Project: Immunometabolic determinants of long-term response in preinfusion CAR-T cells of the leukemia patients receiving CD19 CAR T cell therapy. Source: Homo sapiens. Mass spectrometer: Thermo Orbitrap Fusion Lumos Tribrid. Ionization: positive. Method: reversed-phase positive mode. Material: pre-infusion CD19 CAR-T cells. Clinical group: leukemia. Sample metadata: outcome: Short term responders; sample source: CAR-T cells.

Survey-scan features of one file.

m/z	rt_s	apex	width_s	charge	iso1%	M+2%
227.2191	863	9.5e5	69	-	-	-
130.0079	863	6.5e5	11	-	-	-
178.2857	863	2.2e5	7	-	-	-
111.1168	863	1.5e5	80	-	-	-
153.1274	864	8.9e5	101	-	-	-
113.9636	864	1.2e6	10	-	-	-
113.1072	865	6.4e5	9	-	-	-
141.0910	866	2.1e5	107	-	-	-
145.0680	866	4.5e5	112	1	11	-
123.1168	866	2.2e5	10	-	-	-
121.1012	866	1.7e5	114	-	-	-
163.1481	866	1.6e5	47	-	-	-
130.0498	867	5.9e5	5	-	-	-
126.0549	867	5.3e5	15	-	-	-
131.0523	867	2.9e5	27	-	-	-
169.0607	867	1.8e5	103	-	-	-
226.0426	867	2.1e5	34	-	-	-
266.9984	867	1.5e5	22	-	-	-
115.0753	868	1.6e5	96	-	-	-
140.0705	868	1.6e5	5	-	-	-
137.0708	869	1.8e5	27	-	-	-
113.0345	870	6.5e5	13	-	-	-
135.9453	870	5.7e5	9	-	-	-
128.9507	870	5.6e5	13	-	-	-
115.0865	870	4.8e5	17	-	-	-
155.1067	870	2.2e5	103	-	-	-
125.0961	870	2.0e5	107	-	-	-
127.1117	870	1.7e5	79	-	-	-
130.0079	871	6.1e5	12	-	-	-
124.0393	871	5.8e5	3	-	-	-
114.0549	871	5.3e5	18	-	-	-
107.0855	871	2.3e5	101	-	-	-
185.1537	871	1.7e5	117	-	-	-
167.0554	871	4.4e5	104	-	-	-
359.0286	871	3.0e5	81	-	-	-
142.0499	871	1.9e5	111	-	-	-
155.0703	871	1.9e5	103	-	-	-
228.2224	871	1.5e5	14	-	-	-
125.9862	872	4.9e5	32	-	-	-
118.9426	872	3.4e5	57	-	-	-
130.0498	873	5.9e5	3	-	-	-
157.1223	874	1.7e5	89	-	-	-
157.0859	874	1.6e5	111	-	-	-
113.9636	875	1.2e6	4	-	-	-
229.0016	875	3.1e5	60	-	-	-
113.0596	876	2.3e5	107	-	-	-
152.0473	876	1.6e5	9	-	-	-
389.1118	876	5.8e5	115	-	-	-
125.0363	876	5.3e5	20	1	10	-
165.0658	876	1.6e5	127	-	-	-
140.0705	876	1.5e5	15	-	-	-
213.1485	876	1.5e5	32	-	-	-
519.1388	877	7.2e5	99	1	53	-
140.0342	877	1.6e5	89	-	-	-
577.1262	877	1.5e5	67	-	-	-
129.0658	877	5.4e5	15	-	-	-
371.1290	877	3.6e5	68	-	-	-
113.0233	877	1.8e5	78	-	-	-
371.1235	878	3.1e5	38	-	-	-
185.1901	878	1.5e5	52	-	-	-
163.9402	878	3.6e5	66	-	-	-
169.1223	878	2.0e5	118	-	-	-
255.2319	878	1.7e5	103	-	-	-
390.1123	879	1.9e5	105	-	-	-
113.9636	880	1.2e6	16	-	-	-
446.1207	880	7.0e5	106	-	-	-
115.0865	880	5.1e5	11	-	-	-
111.0552	880	3.8e5	85	-	-	-
125.0709	880	3.6e5	128	-	-	-
472.4437	880	8.7e5	73	-	-	-
107.9504	880	2.0e5	78	-	-	-
137.1324	881	8.9e5	9	1	13	-
151.0754	881	1.6e5	25	-	-	-
124.0393	881	6.0e5	12	-	-	-
113.0345	881	6.0e5	9	-	-	-
153.0659	881	2.8e5	126	-	-	-
135.0440	882	1.5e5	62	-	-	-
130.0498	883	6.1e5	6	-	-	-
116.1069	883	1.6e5	98	-	-	-
299.0795	883	5.7e5	61	-	-	-
126.0549	883	4.6e5	3	-	-	-
115.0501	884	3.8e5	98	-	-	-
139.1117	884	2.8e5	103	-	-	-
123.1168	884	2.7e5	11	-	-	-
152.0707	884	2.1e5	123	-	-	-
235.1694	885	3.1e5	109	-	-	-
127.0502	885	2.7e5	112	-	-	-
113.1072	885	5.7e5	7	-	-	-
429.0888	885	5.4e5	108	-	-	-
155.0815	885	5.1e5	129	1	13	-
115.0865	885	4.9e5	10	-	-	-
129.0658	885	4.9e5	9	-	-	-
145.1336	885	2.9e5	135	-	-	-
282.0510	885	2.7e5	68	-	-	-
178.2833	885	2.6e5	5	-	-	-
473.4414	885	1.8e5	67	-	-	-
137.0707	885	1.6e5	4	-	-	-
143.0815	886	1.3e6	127	-	-	-
137.1324	886	8.8e5	5	-	-	-
199.1693	886	6.9e5	128	-	-	-
